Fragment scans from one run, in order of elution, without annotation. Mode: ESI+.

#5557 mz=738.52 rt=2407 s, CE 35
x = 597.52; int = 1000 / x = 598.54; int = 339

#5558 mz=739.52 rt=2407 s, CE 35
x = 597.50; int = 1000 / x = 598.51; int = 354 / x = 599.52; int = 64

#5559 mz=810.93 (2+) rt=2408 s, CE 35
x = 666.11; int = 280 / x = 680.07; int = 958 / x = 681.04; int = 185 / x = 722.68; int = 297 / x = 736.45; int = 1000 / x = 737.11; int = 769 / x = 787.90; int = 217 / x = 788.63; int = 179 / x = 1065.65; int = 166 / x = 1164.65; int = 286

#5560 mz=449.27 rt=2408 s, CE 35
x = 169.13; int = 94 / x = 187.20; int = 45 / x = 245.32; int = 106 / x = 263.37; int = 36 / x = 337.38; int = 200 / x = 431.18; int = 1000

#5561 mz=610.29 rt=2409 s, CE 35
x = 195.19; int = 190 / x = 236.15; int = 94 / x = 365.20; int = 123 / x = 368.32; int = 123 / x = 397.26; int = 1000 / x = 398.28; int = 269 / x = 436.28; int = 162 / x = 448.27; int = 980 / x = 449.29; int = 268 / x = 577.30; int = 227

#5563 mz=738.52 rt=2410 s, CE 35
x = 597.45; int = 1000 / x = 598.59; int = 298

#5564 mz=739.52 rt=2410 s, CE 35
x = 597.48; int = 1000 / x = 598.48; int = 358 / x = 599.56; int = 67

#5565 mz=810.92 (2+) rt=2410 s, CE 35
x = 666.17; int = 137 / x = 680.08; int = 566 / x = 681.09; int = 99 / x = 722.63; int = 150 / x = 736.65; int = 1000 / x = 737.58; int = 203 / x = 788.20; int = 165 / x = 1164.65; int = 198 / x = 1165.74; int = 136 / x = 1221.59; int = 90

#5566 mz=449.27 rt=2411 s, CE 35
x = 169.01; int = 109 / x = 187.04; int = 41 / x = 245.25; int = 102 / x = 263.23; int = 51 / x = 337.29; int = 220 / x = 431.18; int = 1000

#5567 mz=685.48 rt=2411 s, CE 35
x = 313.45; int = 32 / x = 317.34; int = 87 / x = 571.48; int = 92 / x = 573.35; int = 1000 / x = 574.70; int = 59 / x = 666.40; int = 31 / x = 668.53; int = 39

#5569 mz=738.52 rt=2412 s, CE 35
x = 597.45; int = 1000 / x = 598.47; int = 336

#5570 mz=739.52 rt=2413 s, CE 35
x = 597.48; int = 1000 / x = 598.46; int = 400 / x = 599.51; int = 80

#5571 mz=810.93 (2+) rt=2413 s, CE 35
x = 666.10; int = 142 / x = 679.84; int = 313 / x = 680.60; int = 333 / x = 723.07; int = 87 / x = 736.60; int = 1000 / x = 737.56; int = 211 / x = 788.14; int = 154 / x = 793.21; int = 84 / x = 1164.63; int = 199 / x = 1165.66; int = 82

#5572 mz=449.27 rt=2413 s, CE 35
x = 169.01; int = 124 / x = 187.12; int = 48 / x = 245.40; int = 88 / x = 263.34; int = 48 / x = 337.43; int = 223 / x = 431.15; int = 1000

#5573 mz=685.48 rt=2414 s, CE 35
x = 317.26; int = 153 / x = 318.24; int = 36 / x = 571.60; int = 53 / x = 572.77; int = 295 / x = 573.54; int = 1000 / x = 574.68; int = 38 / x = 666.74; int = 66

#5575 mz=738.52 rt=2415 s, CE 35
x = 597.49; int = 1000 / x = 598.49; int = 296

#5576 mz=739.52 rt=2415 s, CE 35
x = 597.46; int = 1000 / x = 598.48; int = 419 / x = 599.55; int = 91

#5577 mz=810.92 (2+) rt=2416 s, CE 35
x = 666.10; int = 158 / x = 679.86; int = 362 / x = 680.70; int = 250 / x = 722.75; int = 156 / x = 736.63; int = 1000 / x = 737.64; int = 143 / x = 787.92; int = 74 / x = 1065.45; int = 71 / x = 1164.56; int = 185 / x = 1165.64; int = 129

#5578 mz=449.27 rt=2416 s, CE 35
x = 169.12; int = 131 / x = 187.13; int = 37 / x = 245.32; int = 88 / x = 263.33; int = 67 / x = 337.46; int = 211 / x = 431.14; int = 1000

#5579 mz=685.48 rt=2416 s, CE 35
x = 317.34; int = 98 / x = 318.44; int = 33 / x = 571.55; int = 81 / x = 572.67; int = 192 / x = 573.48; int = 1000 / x = 574.53; int = 48 / x = 667.24; int = 32 / x = 668.37; int = 33

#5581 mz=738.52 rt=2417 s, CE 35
x = 597.49; int = 1000 / x = 598.58; int = 290

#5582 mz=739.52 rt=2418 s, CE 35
x = 597.42; int = 1000 / x = 598.48; int = 410 / x = 599.54; int = 71

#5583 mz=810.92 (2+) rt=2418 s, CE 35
x = 665.91; int = 104 / x = 680.13; int = 538 / x = 681.04; int = 107 / x = 736.67; int = 1000 / x = 737.61; int = 206 / x = 787.86; int = 118 / x = 788.67; int = 103 / x = 1065.60; int = 103 / x = 1164.54; int = 164 / x = 1165.59; int = 118

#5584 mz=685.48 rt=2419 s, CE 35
x = 317.30; int = 114 / x = 571.63; int = 55 / x = 572.76; int = 263 / x = 573.50; int = 1000 / x = 574.60; int = 36 / x = 667.41; int = 38

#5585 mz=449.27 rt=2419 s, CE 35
x = 169.11; int = 92 / x = 187.07; int = 54 / x = 245.39; int = 129 / x = 263.26; int = 52 / x = 337.36; int = 283 / x = 431.11; int = 1000

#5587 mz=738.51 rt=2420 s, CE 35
x = 597.47; int = 1000 / x = 598.48; int = 283

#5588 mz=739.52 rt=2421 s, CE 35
x = 597.53; int = 1000 / x = 598.51; int = 396 / x = 599.60; int = 70

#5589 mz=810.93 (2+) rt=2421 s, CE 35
x = 666.20; int = 175 / x = 680.14; int = 566 / x = 681.11; int = 129 / x = 722.75; int = 172 / x = 736.68; int = 1000 / x = 737.66; int = 170 / x = 1065.56; int = 88 / x = 1164.65; int = 222 / x = 1165.68; int = 121 / x = 1221.60; int = 86

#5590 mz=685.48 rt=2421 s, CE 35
x = 317.32; int = 136 / x = 571.53; int = 159 / x = 572.64; int = 292 / x = 573.51; int = 1000 / x = 574.50; int = 44

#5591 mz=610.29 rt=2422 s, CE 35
x = 195.20; int = 135 / x = 365.28; int = 133 / x = 368.39; int = 94 / x = 397.27; int = 1000 / x = 398.32; int = 215 / x = 436.19; int = 134 / x = 448.33; int = 943 / x = 449.31; int = 192 / x = 577.38; int = 214 / x = 578.39; int = 83

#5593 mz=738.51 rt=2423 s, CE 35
x = 597.49; int = 1000 / x = 598.48; int = 291

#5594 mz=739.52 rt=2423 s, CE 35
x = 597.52; int = 1000 / x = 598.50; int = 400 / x = 599.64; int = 61

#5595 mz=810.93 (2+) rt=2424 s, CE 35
x = 666.61; int = 106 / x = 679.80; int = 362 / x = 680.58; int = 303 / x = 722.65; int = 147 / x = 736.64; int = 1000 / x = 737.65; int = 131 / x = 788.18; int = 184 / x = 1065.51; int = 108 / x = 1164.63; int = 220 / x = 1165.65; int = 108

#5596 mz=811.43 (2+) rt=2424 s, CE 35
x = 665.88; int = 116 / x = 666.63; int = 112 / x = 680.13; int = 569 / x = 681.13; int = 112 / x = 722.64; int = 97 / x = 736.68; int = 1000 / x = 737.56; int = 219 / x = 787.91; int = 98 / x = 1164.56; int = 211 / x = 1165.59; int = 124

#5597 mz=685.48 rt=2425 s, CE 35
x = 317.36; int = 171 / x = 571.58; int = 120 / x = 572.87; int = 493 / x = 573.54; int = 1000 / x = 574.48; int = 51 / x = 650.51; int = 33 / x = 666.58; int = 42 / x = 668.32; int = 37

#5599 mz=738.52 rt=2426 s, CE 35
x = 597.50; int = 1000 / x = 598.60; int = 313

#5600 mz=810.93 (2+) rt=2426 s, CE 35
x = 666.18; int = 262 / x = 680.10; int = 638 / x = 681.05; int = 134 / x = 722.73; int = 261 / x = 736.60; int = 1000 / x = 737.60; int = 219 / x = 788.14; int = 195 / x = 1164.66; int = 198 / x = 1165.63; int = 129 / x = 1221.61; int = 124

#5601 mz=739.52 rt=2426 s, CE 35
x = 597.51; int = 1000 / x = 598.48; int = 382 / x = 599.42; int = 95

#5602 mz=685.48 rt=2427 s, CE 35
x = 313.50; int = 54 / x = 317.33; int = 129 / x = 571.60; int = 71 / x = 572.65; int = 239 / x = 573.50; int = 1000 / x = 574.49; int = 81

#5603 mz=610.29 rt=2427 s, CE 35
x = 195.21; int = 130 / x = 236.27; int = 86 / x = 365.27; int = 117 / x = 368.23; int = 128 / x = 397.26; int = 1000 / x = 398.29; int = 233 / x = 436.14; int = 130 / x = 448.26; int = 979 / x = 449.31; int = 282 / x = 577.32; int = 203

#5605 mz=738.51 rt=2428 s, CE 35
x = 597.50; int = 1000 / x = 598.46; int = 301

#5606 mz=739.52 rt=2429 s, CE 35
x = 597.49; int = 1000 / x = 598.52; int = 421 / x = 599.53; int = 70

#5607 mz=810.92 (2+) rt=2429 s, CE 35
x = 665.92; int = 112 / x = 680.10; int = 604 / x = 681.10; int = 125 / x = 723.12; int = 130 / x = 736.65; int = 1000 / x = 737.47; int = 139 / x = 787.97; int = 117 / x = 788.85; int = 100 / x = 1164.64; int = 213 / x = 1165.64; int = 129

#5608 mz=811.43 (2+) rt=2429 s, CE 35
x = 665.78; int = 117 / x = 666.48; int = 102 / x = 679.81; int = 291 / x = 680.47; int = 282 / x = 736.65; int = 1000 / x = 737.54; int = 170 / x = 788.65; int = 155 / x = 793.46; int = 98 / x = 1164.59; int = 188 / x = 1165.70; int = 94

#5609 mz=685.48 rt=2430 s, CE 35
x = 317.37; int = 110 / x = 571.54; int = 74 / x = 572.55; int = 184 / x = 573.43; int = 1000 / x = 574.53; int = 63

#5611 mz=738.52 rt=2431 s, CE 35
x = 597.46; int = 1000 / x = 598.51; int = 311

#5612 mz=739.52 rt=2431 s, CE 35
x = 597.51; int = 1000 / x = 598.50; int = 428 / x = 599.57; int = 80

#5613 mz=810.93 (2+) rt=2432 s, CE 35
x = 666.09; int = 174 / x = 679.82; int = 352 / x = 680.55; int = 310 / x = 722.77; int = 160 / x = 736.68; int = 1000 / x = 737.63; int = 137 / x = 788.17; int = 170 / x = 793.58; int = 147 / x = 1164.58; int = 199 / x = 1165.60; int = 134

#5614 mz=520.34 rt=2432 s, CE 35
x = 184.09; int = 1000 / x = 185.20; int = 42 / x = 502.45; int = 493 / x = 503.50; int = 101

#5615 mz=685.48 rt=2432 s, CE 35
x = 317.31; int = 121 / x = 571.39; int = 50 / x = 572.58; int = 168 / x = 573.46; int = 1000 / x = 574.48; int = 68

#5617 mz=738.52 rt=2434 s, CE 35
x = 597.51; int = 1000 / x = 598.48; int = 342

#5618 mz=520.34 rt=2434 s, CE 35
x = 184.13; int = 1000 / x = 185.19; int = 43 / x = 502.47; int = 444 / x = 503.41; int = 118

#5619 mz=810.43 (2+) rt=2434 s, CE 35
x = 666.10; int = 164 / x = 679.99; int = 410 / x = 680.60; int = 317 / x = 722.62; int = 154 / x = 736.65; int = 1000 / x = 737.59; int = 229 / x = 787.86; int = 117 / x = 1065.62; int = 107 / x = 1164.56; int = 157 / x = 1165.61; int = 129

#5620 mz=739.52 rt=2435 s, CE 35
x = 597.51; int = 1000 / x = 598.56; int = 392 / x = 599.63; int = 60

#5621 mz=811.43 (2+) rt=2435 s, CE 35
x = 666.03; int = 189 / x = 680.11; int = 611 / x = 681.14; int = 109 / x = 722.75; int = 161 / x = 736.64; int = 1000 / x = 737.72; int = 214 / x = 788.17; int = 195 / x = 1065.56; int = 97 / x = 1164.66; int = 218 / x = 1165.63; int = 148

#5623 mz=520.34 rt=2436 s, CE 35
x = 184.10; int = 1000 / x = 185.18; int = 37 / x = 502.44; int = 466 / x = 503.51; int = 118

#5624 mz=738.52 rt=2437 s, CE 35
x = 597.51; int = 1000 / x = 598.60; int = 350

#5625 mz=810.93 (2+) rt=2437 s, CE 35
x = 666.01; int = 189 / x = 680.05; int = 691 / x = 681.06; int = 138 / x = 722.68; int = 139 / x = 736.64; int = 1000 / x = 737.61; int = 204 / x = 788.15; int = 175 / x = 793.24; int = 133 / x = 1164.60; int = 171 / x = 1165.65; int = 129

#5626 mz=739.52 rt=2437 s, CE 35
x = 597.47; int = 1000 / x = 598.49; int = 393 / x = 599.61; int = 84

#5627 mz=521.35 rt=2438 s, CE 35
x = 184.12; int = 1000 / x = 185.16; int = 59 / x = 502.44; int = 465 / x = 503.40; int = 123

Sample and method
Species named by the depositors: Glycine max
Mass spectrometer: LTQ-FT (Thermo Fisher Scientific)
This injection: cultivar: Kamogawashichiri; tissue: green seed; organism: Glycine max
Data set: Comparison of seed metabolites among soybean varieties
Repository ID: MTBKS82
